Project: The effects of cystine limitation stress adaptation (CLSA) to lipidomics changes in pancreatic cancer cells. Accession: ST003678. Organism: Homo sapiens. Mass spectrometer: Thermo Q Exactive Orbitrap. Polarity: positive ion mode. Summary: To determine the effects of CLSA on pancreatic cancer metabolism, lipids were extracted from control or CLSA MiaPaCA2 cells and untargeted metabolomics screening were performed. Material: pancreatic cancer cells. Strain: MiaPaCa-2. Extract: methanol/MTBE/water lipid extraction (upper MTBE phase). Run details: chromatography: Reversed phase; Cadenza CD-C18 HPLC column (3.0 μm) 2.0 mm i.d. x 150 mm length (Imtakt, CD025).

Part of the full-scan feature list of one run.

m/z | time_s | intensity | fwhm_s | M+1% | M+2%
274.2740 | 143 | 3.6e6 | 13 | - | -
488.3140 | 143 | 3.0e6 | 10 | - | -
370.3316 | 143 | 2.7e6 | 20 | - | -
387.1927 | 143 | 2.7e6 | 13 | - | -
291.0895 | 143 | 2.1e6 | 13 | - | -
269.2110 | 143 | 2.0e6 | 23 | - | -
248.1857 | 143 | 1.9e6 | 13 | - | -
310.2012 | 143 | 1.8e6 | 20 | - | -
438.2710 | 143 | 1.6e6 | 13 | - | -
231.1591 | 143 | 1.3e6 | 13 | - | -
384.3472 | 143 | 1.1e6 | 23 | - | -
420.2961 | 143 | 8.8e5 | 32 | - | -
444.3320 | 143 | 7.8e5 | 29 | - | -
476.3221 | 143 | 7.3e5 | 25 | - | -
374.3265 | 143 | 7.1e5 | 41 | - | -
446.3475 | 143 | 6.2e5 | 16 | - | -
442.3164 | 143 | 5.5e5 | 19 | - | -
480.3171 | 143 | 5.5e5 | 13 | - | -
460.3629 | 143 | 5.2e5 | 23 | - | -
352.1968 | 143 | 5.1e5 | 35 | - | -
440.3370 | 143 | 4.4e5 | 19 | - | -
288.2898 | 146 | 2.3e6 | 20 | - | -
418.3167 | 146 | 1.6e6 | 19 | - | -
421.2902 | 146 | 1.5e6 | 13 | - | -
267.1955 | 146 | 1.3e6 | 25 | - | -
318.2638 | 146 | 1.3e6 | 41 | - | -
283.2269 | 146 | 1.1e6 | 26 | - | -
335.1894 | 146 | 1.1e6 | 19 | - | -
352.2484 | 146 | 9.7e5 | 22 | - | -
388.3422 | 146 | 7.1e5 | 38 | - | -
345.2830 | 146 | 6.6e5 | 39 | - | -
297.2426 | 146 | 6.3e5 | 26 | - | -
494.2963 | 146 | 6.2e5 | 28 | - | -
350.1811 | 146 | 5.6e5 | 38 | - | -
416.3733 | 146 | 5.4e5 | 13 | - | -
470.3841 | 146 | 5.2e5 | 16 | - | -
438.2847 | 146 | 5.1e5 | 34 | - | -
182.9853 | 146 | 3.9e5 | 16 | - | -
352.2611 | 150 | 2.9e6 | 9 | - | -
299.2218 | 150 | 2.7e6 | 23 | 21 | -
214.2529 | 150 | 2.6e6 | 15 | - | -
452.3214 | 150 | 1.6e6 | 13 | - | -
258.2429 | 150 | 1.3e6 | 16 | - | -
226.2166 | 150 | 1.3e6 | 19 | - | -
466.2652 | 150 | 1.0e6 | 13 | - | -
300.2898 | 150 | 9.2e5 | 32 | - | -
402.3580 | 150 | 7.1e5 | 32 | - | -
251.2005 | 150 | 6.1e5 | 23 | - | -
323.1896 | 150 | 5.7e5 | 22 | - | -
536.3433 | 150 | 3.9e5 | 23 | - | -
302.1388 | 153 | 5.9e6 | 13 | - | -
201.1486 | 153 | 2.8e6 | 12 | - | -
272.2584 | 153 | 2.2e6 | 15 | - | -
332.2795 | 153 | 2.1e6 | 22 | - | -
243.1955 | 153 | 1.5e6 | 22 | - | -
151.1482 | 153 | 1.4e6 | 12 | - | -
208.2062 | 153 | 1.1e6 | 12 | - | -
344.1858 | 153 | 1.1e6 | 12 | - | -
257.2110 | 153 | 1.0e6 | 17 | - | -
314.3053 | 153 | 1.0e6 | 33 | - | -
212.2374 | 153 | 5.7e5 | 13 | - | -
510.2912 | 153 | 4.0e5 | 29 | - | -
163.0754 | 156 | 5.2e6 | 22 | 11 | -
230.2479 | 156 | 4.6e6 | 15 | 14 | -
320.2433 | 156 | 2.9e6 | 15 | - | -
328.3210 | 156 | 1.5e6 | 23 | - | -
304.2817 | 158 | 3.9e6 | 17 | - | -
388.2120 | 158 | 2.8e6 | 13 | - | -
304.1311 | 158 | 2.5e6 | 17 | - | -
350.2538 | 158 | 1.3e6 | 47 | - | -
244.2636 | 158 | 1.3e6 | 12 | - | -
450.2699 | 158 | 1.1e6 | 50 | - | -
526.2859 | 158 | 3.9e5 | 31 | - | -
416.2434 | 160 | 2.6e6 | 13 | 39 | -
304.3143 | 160 | 2.5e6 | 13 | - | -
495.3404 | 160 | 1.8e6 | 16 | - | -
492.2808 | 160 | 3.9e5 | 18 | - | -
209.1173 | 160 | 3.6e5 | 22 | - | -
402.2276 | 162 | 4.2e6 | 13 | - | -
371.2695 | 162 | 1.9e6 | 10 | - | -
426.3579 | 162 | 1.1e6 | 22 | - | -
365.1361 | 162 | 8.9e5 | 10 | - | -
492.3168 | 162 | 8.7e5 | 41 | - | -
157.0859 | 162 | 8.5e5 | 13 | - | -
400.2694 | 162 | 8.3e5 | 9 | - | -
319.1945 | 162 | 6.1e5 | 41 | - | -
403.2883 | 162 | 4.7e5 | 34 | - | -
410.2389 | 162 | 4.6e5 | 47 | - | -
286.1653 | 162 | 4.6e5 | 24 | - | -
451.3141 | 163 | 4.2e6 | 16 | 32 | -
430.2590 | 163 | 3.1e6 | 16 | 17 | -
473.3275 | 163 | 2.8e6 | 13 | - | -
884.5942 | 163 | 1.8e6 | 13 | - | -
234.1853 | 163 | 1.1e6 | 8 | - | -
325.2374 | 163 | 1.1e6 | 32 | - | -
329.2224 | 163 | 1.1e6 | 9 | - | -
241.2163 | 163 | 9.9e5 | 24 | - | -
392.2882 | 163 | 8.3e5 | 25 | - | -
430.3529 | 163 | 7.9e5 | 10 | - | -
281.2113 | 163 | 6.4e5 | 12 | - | -
504.3528 | 163 | 6.0e5 | 12 | - | -
186.1490 | 163 | 4.8e5 | 12 | - | -
408.2594 | 163 | 4.0e5 | 26 | - | -
840.5680 | 166 | 4.1e6 | 15 | 49 | 18
358.2013 | 166 | 2.8e6 | 10 | - | -
418.2802 | 166 | 2.6e6 | 58 | - | -
362.3265 | 166 | 2.2e6 | 10 | - | -
278.2327 | 166 | 2.0e6 | 12 | - | -
320.2795 | 166 | 1.7e6 | 10 | - | -
372.2743 | 166 | 1.6e6 | 15 | - | -
259.1905 | 166 | 1.6e6 | 12 | - | -
343.2480 | 166 | 1.4e6 | 15 | - | -
407.2867 | 166 | 1.2e6 | 12 | - | -
928.6199 | 166 | 8.5e5 | 13 | - | -
277.1800 | 166 | 8.5e5 | 13 | - | -
495.8423 | 166 | 7.5e5 | 16 | - | -
478.3014 | 166 | 7.3e5 | 44 | - | -
464.2857 | 166 | 6.7e5 | 10 | - | -
271.1151 | 166 | 6.6e5 | 12 | - | -
450.3064 | 166 | 5.0e5 | 10 | - | -
376.1967 | 166 | 4.4e5 | 11 | - | -
400.2484 | 169 | 5.7e6 | 10 | 21 | -
372.2171 | 169 | 5.1e6 | 12 | - | -
386.2327 | 169 | 4.4e6 | 15 | 31 | -
330.1700 | 169 | 4.3e6 | 15 | 21 | -
462.3063 | 169 | 2.3e6 | 16 | - | -
388.2697 | 169 | 1.6e6 | 18 | - | -
398.3632 | 169 | 1.1e6 | 16 | - | -
464.3223 | 169 | 9.6e5 | 15 | - | -
232.1908 | 169 | 9.4e5 | 10 | - | -
155.1067 | 169 | 7.9e5 | 10 | - | -
436.2910 | 169 | 7.5e5 | 16 | - | -
386.2902 | 169 | 7.3e5 | 46 | - | -
320.1704 | 169 | 7.2e5 | 12 | - | -
520.3486 | 169 | 6.1e5 | 12 | - | -
348.3110 | 169 | 6.1e5 | 10 | - | -
230.2117 | 169 | 5.7e5 | 12 | - | -
142.1228 | 169 | 4.9e5 | 15 | - | -
460.2907 | 169 | 4.8e5 | 11 | - | -
429.3012 | 171 | 3.5e6 | 12 | 32 | -
288.2535 | 171 | 2.8e6 | 16 | - | -
326.2455 | 171 | 2.1e6 | 11 | - | -
269.2477 | 171 | 1.4e6 | 20 | - | -
298.3471 | 171 | 1.2e6 | 13 | - | -
372.3476 | 171 | 1.0e6 | 8 | - | -
213.1122 | 171 | 4.7e5 | 11 | - | -
354.2767 | 174 | 5.7e6 | 13 | - | -
500.3719 | 174 | 3.2e6 | 12 | - | -
286.2742 | 174 | 2.2e6 | 15 | - | -
486.3558 | 174 | 1.4e6 | 10 | - | -
271.2268 | 177 | 3.5e6 | 15 | - | -
340.2612 | 177 | 2.3e6 | 13 | - | -
337.2124 | 177 | 1.9e6 | 15 | - | -
595.2672 | 179 | 3.4e6 | 12 | - | -
553.3142 | 179 | 2.6e6 | 10 | - | -
313.2849 | 179 | 2.2e6 | 10 | - | -
327.2530 | 179 | 8.6e5 | 37 | - | -
223.0966 | 179 | 6.8e5 | 24 | - | -
265.1434 | 182 | 4.8e6 | 15 | - | -
190.0500 | 182 | 4.8e6 | 12 | - | -
597.3405 | 182 | 3.4e6 | 12 | - | -
318.3156 | 182 | 3.1e6 | 15 | - | -
641.3663 | 182 | 3.1e6 | 10 | - | -
537.3406 | 182 | 2.8e6 | 13 | - | -
581.3663 | 182 | 1.0e6 | 12 | - | -
216.1959 | 182 | 5.1e5 | 25 | - | -
449.2874 | 184 | 5.6e6 | 13 | 20 | -
509.2879 | 184 | 3.7e6 | 10 | - | -
167.0340 | 184 | 2.4e6 | 13 | - | -
273.1848 | 184 | 6.8e5 | 12 | - | -
324.2019 | 184 | 5.9e5 | 62 | - | -
325.2205 | 186 | 5.8e6 | 18 | - | -
405.2609 | 186 | 3.0e6 | 13 | 23 | -
516.3902 | 186 | 1.8e6 | 10 | - | -
371.3268 | 186 | 6.3e5 | 11 | - | -
528.4267 | 189 | 3.2e6 | 13 | - | -
372.3109 | 189 | 2.9e6 | 13 | - | -
486.3792 | 189 | 2.5e6 | 13 | - | -
472.3638 | 189 | 2.5e6 | 10 | - | -
421.2351 | 189 | 1.2e6 | 10 | - | -
358.2955 | 189 | 7.0e5 | 16 | - | -
484.4000 | 192 | 5.2e6 | 13 | 33 | -
442.3531 | 192 | 3.1e6 | 13 | - | -
428.3373 | 192 | 2.5e6 | 13 | - | -
456.3685 | 192 | 2.3e6 | 13 | 34 | -
470.3845 | 192 | 2.2e6 | 10 | - | -
500.3952 | 192 | 1.7e6 | 10 | - | -
514.4107 | 192 | 1.6e6 | 15 | - | -
384.3109 | 192 | 1.6e6 | 13 | - | -
316.3213 | 192 | 1.0e6 | 10 | - | -
428.3737 | 192 | 9.8e5 | 35 | - | -
386.3267 | 192 | 9.2e5 | 13 | - | -
383.2787 | 192 | 8.0e5 | 13 | - | -
440.3584 | 192 | 7.9e5 | 10 | - | -
358.3317 | 192 | 4.7e5 | 16 | - | -
452.3374 | 192 | 3.9e5 | 13 | - | -
398.3266 | 194 | 5.3e6 | 16 | 24 | -
440.3736 | 194 | 2.7e6 | 10 | - | -
312.2533 | 194 | 2.0e6 | 13 | - | -
426.3580 | 194 | 1.8e6 | 16 | 28 | -
412.3423 | 194 | 1.7e6 | 13 | - | -
568.3400 | 194 | 1.6e6 | 16 | 27 | -
400.3423 | 194 | 1.1e6 | 19 | - | -
396.3327 | 194 | 1.1e6 | 10 | - | -
396.3474 | 194 | 1.0e6 | 10 | - | -
412.2695 | 194 | 9.6e5 | 19 | - | -
422.2388 | 194 | 7.8e5 | 13 | - | -
416.3009 | 194 | 6.7e5 | 10 | - | -
271.1540 | 194 | 6.7e5 | 13 | - | -
330.3004 | 194 | 5.9e5 | 51 | - | -
370.2589 | 194 | 5.3e5 | 13 | - | -
202.1803 | 194 | 5.1e5 | 19 | - | -
216.1595 | 194 | 4.6e5 | 7 | - | -
438.2339 | 194 | 4.2e5 | 19 | - | -
477.3256 | 194 | 3.9e5 | 16 | - | -
213.1486 | 194 | 3.8e5 | 57 | - | -
412.3789 | 194 | 3.8e5 | 24 | - | -
464.2492 | 194 | 3.5e5 | 16 | - | -
242.2843 | 197 | 3.0e6 | 19 | 19 | -
468.3085 | 197 | 2.4e6 | 13 | - | -
648.3383 | 197 | 8.5e5 | 16 | - | -
520.3482 | 197 | 7.1e5 | 13 | - | -
496.3638 | 197 | 6.2e5 | 13 | - | -
227.1279 | 197 | 5.7e5 | 13 | - | -
228.2685 | 197 | 5.4e5 | 13 | - | -
340.2843 | 197 | 4.2e5 | 16 | - | -
338.1811 | 197 | 3.5e5 | 16 | - | -
285.2427 | 197 | 3.5e5 | 19 | - | -
368.3160 | 197 | 3.4e5 | 13 | - | -
297.2426 | 197 | 3.3e5 | 57 | - | -
352.3058 | 199 | 1.7e6 | 14 | - | -
400.2698 | 199 | 9.4e5 | 21 | - | -
414.3583 | 199 | 7.3e5 | 19 | - | -
421.2629 | 199 | 6.0e5 | 37 | - | -
433.2988 | 199 | 4.8e5 | 16 | - | -
548.2747 | 199 | 3.9e5 | 12 | - | -
366.2496 | 199 | 3.3e5 | 13 | - | -
442.3893 | 199 | 3.3e5 | 69 | - | -
550.3584 | 199 | 3.3e5 | 10 | - | -
504.3533 | 202 | 1.0e6 | 18 | - | -
490.3379 | 202 | 9.6e5 | 23 | - | -
300.9925 | 202 | 9.3e5 | 11 | - | -
258.2793 | 202 | 7.3e5 | 12 | - | -
277.1800 | 202 | 6.5e5 | 21 | - | -
328.2847 | 202 | 5.9e5 | 34 | - | -
884.4059 | 202 | 5.2e5 | 14 | - | -
220.1181 | 202 | 4.9e5 | 16 | - | -
292.2482 | 202 | 4.8e5 | 16 | - | -
544.3399 | 205 | 2.9e6 | 24 | 32 | -
308.2796 | 205 | 2.2e6 | 13 | - | -
332.3104 | 205 | 2.0e6 | 16 | - | -
247.2268 | 205 | 1.9e6 | 14 | - | -
283.2270 | 205 | 1.3e6 | 21 | - | -
448.3423 | 205 | 1.0e6 | 13 | - | -
384.3473 | 205 | 1.0e6 | 37 | - | -
332.1418 | 205 | 9.3e5 | 9 | - | -
388.3057 | 205 | 9.2e5 | 49 | - | -
325.2374 | 205 | 8.6e5 | 23 | - | -
383.3267 | 205 | 6.2e5 | 13 | - | -
416.3372 | 205 | 6.2e5 | 25 | - | -
480.3688 | 205 | 5.6e5 | 14 | - | -
298.2740 | 205 | 4.9e5 | 16 | - | -
264.2534 | 208 | 2.7e6 | 14 | - | -
494.3238 | 208 | 2.5e6 | 24 | 35 | -
503.2964 | 208 | 2.4e6 | 24 | - | -
520.3400 | 208 | 1.1e6 | 23 | - | -
341.3161 | 208 | 9.6e5 | 17 | - | -
452.3137 | 208 | 9.2e5 | 13 | - | -
276.1806 | 208 | 8.7e5 | 479 | - | -
348.3473 | 208 | 8.5e5 | 9 | - | -
436.3060 | 208 | 6.9e5 | 30 | - | -
306.3001 | 208 | 6.5e5 | 18 | - | -
420.2230 | 208 | 5.7e5 | 23 | - | -
291.2532 | 208 | 5.4e5 | 11 | - | -
292.2847 | 208 | 5.3e5 | 17 | - | -
392.3006 | 208 | 4.5e5 | 83 | - | -
315.1743 | 210 | 3.3e6 | 13 | - | -
416.2943 | 210 | 1.7e6 | 13 | 39 | -
394.2589 | 210 | 1.7e6 | 27 | - | -
316.1758 | 210 | 1.5e6 | 72 | - | -
343.2479 | 210 | 8.6e5 | 13 | - | -
444.3680 | 210 | 7.2e5 | 32 | - | -
327.0081 | 210 | 6.4e5 | 27 | - | -
570.4209 | 210 | 5.8e5 | 13 | - | -
262.1285 | 210 | 3.7e5 | 31 | - | -
570.3555 | 211 | 1.0e6 | 23 | - | -
342.3002 | 211 | 7.5e5 | 13 | - | -
306.1548 | 211 | 5.8e5 | 24 | - | -
525.4740 | 211 | 5.2e5 | 13 | - | -
634.4522 | 214 | 1.1e6 | 13 | - | -
474.3580 | 214 | 8.9e5 | 13 | - | -
243.1956 | 214 | 8.0e5 | 19 | - | -
314.3055 | 214 | 5.6e5 | 21 | - | -
592.3697 | 214 | 5.3e5 | 15 | - | -
450.3215 | 214 | 4.9e5 | 37 | - | -
546.4004 | 215 | 2.0e6 | 16 | 36 | -
478.3528 | 215 | 1.5e6 | 24 | - | -
590.4268 | 215 | 1.3e6 | 16 | 28 | -
440.2643 | 215 | 1.2e6 | 16 | - | -
424.3421 | 215 | 9.5e5 | 24 | - | -
293.2476 | 215 | 8.6e5 | 27 | - | -
433.3425 | 215 | 6.3e5 | 11 | - | -
370.3681 | 215 | 5.6e5 | 51 | - | -
186.1126 | 215 | 4.6e5 | 62 | - | -
421.2992 | 215 | 4.1e5 | 23 | - | -
144.1748 | 218 | 3.6e6 | 39 | - | -
304.2483 | 218 | 2.3e6 | 20 | - | -
328.3212 | 218 | 7.4e5 | 15 | - | -
329.2687 | 218 | 6.9e5 | 39 | - | -
526.3953 | 218 | 5.8e5 | 13 | - | -
332.2800 | 218 | 5.0e5 | 36 | - | -
482.3687 | 218 | 3.8e5 | 10 | - | -
504.2992 | 218 | 3.7e5 | 18 | - | -
528.3090 | 221 | 2.9e6 | 27 | 30 | -
346.2952 | 221 | 2.3e6 | 23 | 23 | -
388.3422 | 221 | 1.4e6 | 20 | 30 | -
430.3893 | 221 | 1.3e6 | 23 | 23 | -
374.3266 | 221 | 7.5e5 | 30 | - | -
416.3735 | 221 | 6.9e5 | 23 | - | -
524.2745 | 221 | 6.4e5 | 19 | - | -
227.2006 | 221 | 5.9e5 | 30 | - | -
211.1330 | 221 | 5.0e5 | 54 | - | -
287.2219 | 221 | 4.8e5 | 21 | - | -
502.3742 | 224 | 3.0e6 | 20 | 37 | -
569.5004 | 224 | 1.2e6 | 16 | - | -
409.3425 | 224 | 1.1e6 | 13 | 34 | -
327.3816 | 224 | 1.1e6 | 15 | - | -
394.3681 | 224 | 5.8e5 | 30 | - | -
432.3233 | 224 | 4.9e5 | 15 | - | -
360.3108 | 224 | 4.1e5 | 31 | - | -
488.3586 | 224 | 4.1e5 | 41 | - | -
521.3490 | 224 | 3.8e5 | 79 | - | -
310.2741 | 224 | 3.7e5 | 16 | - | -
458.3479 | 226 | 3.8e6 | 18 | 27 | -
256.2635 | 226 | 7.5e5 | 17 | - | -
402.3580 | 226 | 6.3e5 | 29 | - | -
218.1575 | 226 | 5.5e5 | 10 | - | -
502.3374 | 226 | 4.7e5 | 27 | - | -
380.3369 | 226 | 4.4e5 | 11 | - | -
394.3165 | 226 | 3.9e5 | 10 | - | -
336.3108 | 226 | 3.8e5 | 10 | - | -
414.3216 | 229 | 3.7e6 | 17 | 29 | -
288.1746 | 229 | 2.3e6 | 15 | 29 | -
498.4157 | 229 | 6.9e5 | 15 | - | -
318.2640 | 229 | 5.3e5 | 60 | - | -
518.3328 | 229 | 4.9e5 | 89 | - | -
456.3687 | 229 | 4.7e5 | 20 | - | -
470.3842 | 229 | 4.6e5 | 29 | - | -
422.3264 | 229 | 4.6e5 | 15 | - | -
484.4002 | 229 | 4.5e5 | 19 | - | -
442.3529 | 229 | 4.2e5 | 18 | - | -
194.1178 | 229 | 3.7e5 | 64 | - | -
326.3782 | 231 | 4.5e6 | 20 | - | -
144.1748 | 231 | 4.2e6 | 34 | - | -
372.3473 | 231 | 1.2e6 | 27 | - | -
400.3788 | 231 | 8.2e5 | 24 | - | -
386.2902 | 231 | 6.3e5 | 65 | - | -
167.1544 | 231 | 4.4e5 | 62 | - | -
377.2723 | 231 | 3.7e5 | 45 | - | -
370.2954 | 233 | 5.9e6 | 14 | 18 | -
386.3629 | 233 | 1.9e6 | 24 | 32 | -
299.2583 | 233 | 1.7e6 | 19 | 17 | -
316.2847 | 233 | 1.6e6 | 24 | 20 | -
454.3893 | 233 | 1.5e6 | 14 | 35 | -
344.3160 | 233 | 1.3e6 | 24 | - | -
412.3423 | 233 | 1.3e6 | 17 | - | -
295.2632 | 233 | 9.5e5 | 17 | - | -
440.3737 | 233 | 8.1e5 | 14 | - | -
426.3579 | 233 | 7.1e5 | 19 | - | -
377.2365 | 233 | 5.7e5 | 27 | - | -
398.3268 | 233 | 4.7e5 | 17 | - | -
255.0838 | 233 | 4.3e5 | 9 | - | -
396.3838 | 233 | 4.2e5 | 14 | - | -
465.3256 | 233 | 4.1e5 | 48 | - | -
340.2484 | 233 | 3.9e5 | 51 | - | -
354.3368 | 233 | 3.4e5 | 12 | - | -
423.2790 | 233 | 3.4e5 | 37 | - | -
306.2639 | 233 | 3.3e5 | 12 | - | -
300.2898 | 236 | 5.5e6 | 17 | 22 | -
326.2691 | 236 | 3.3e6 | 17 | 24 | -
302.2691 | 236 | 2.2e6 | 22 | 19 | -
285.2425 | 236 | 1.6e6 | 22 | - | -
358.3316 | 236 | 1.1e6 | 24 | - | -
403.2888 | 236 | 6.0e5 | 60 | - | -
442.3165 | 236 | 4.2e5 | 26 | - | -
229.1436 | 236 | 3.9e5 | 22 | - | -
450.3580 | 236 | 3.8e5 | 44 | - | -
546.3584 | 236 | 3.5e5 | 35 | - | -
393.2313 | 236 | 3.4e5 | 52 | - | -
418.3167 | 236 | 3.4e5 | 50 | - | -
159.1938 | 236 | 3.3e5 | 92 | - | -
281.2952 | 238 | 3.3e6 | 17 | 17 | -
282.2793 | 238 | 6.8e5 | 14 | - | -
264.1443 | 238 | 4.9e5 | 64 | - | -
482.3247 | 238 | 3.7e5 | 10 | - | -
522.2911 | 238 | 3.5e5 | 60 | - | -
506.3846 | 241 | 3.3e6 | 19 | 31 | -
410.3630 | 241 | 1.9e6 | 26 | 35 | -
464.3374 | 241 | 1.4e6 | 21 | 45 | -
368.3162 | 241 | 1.0e6 | 21 | - | -
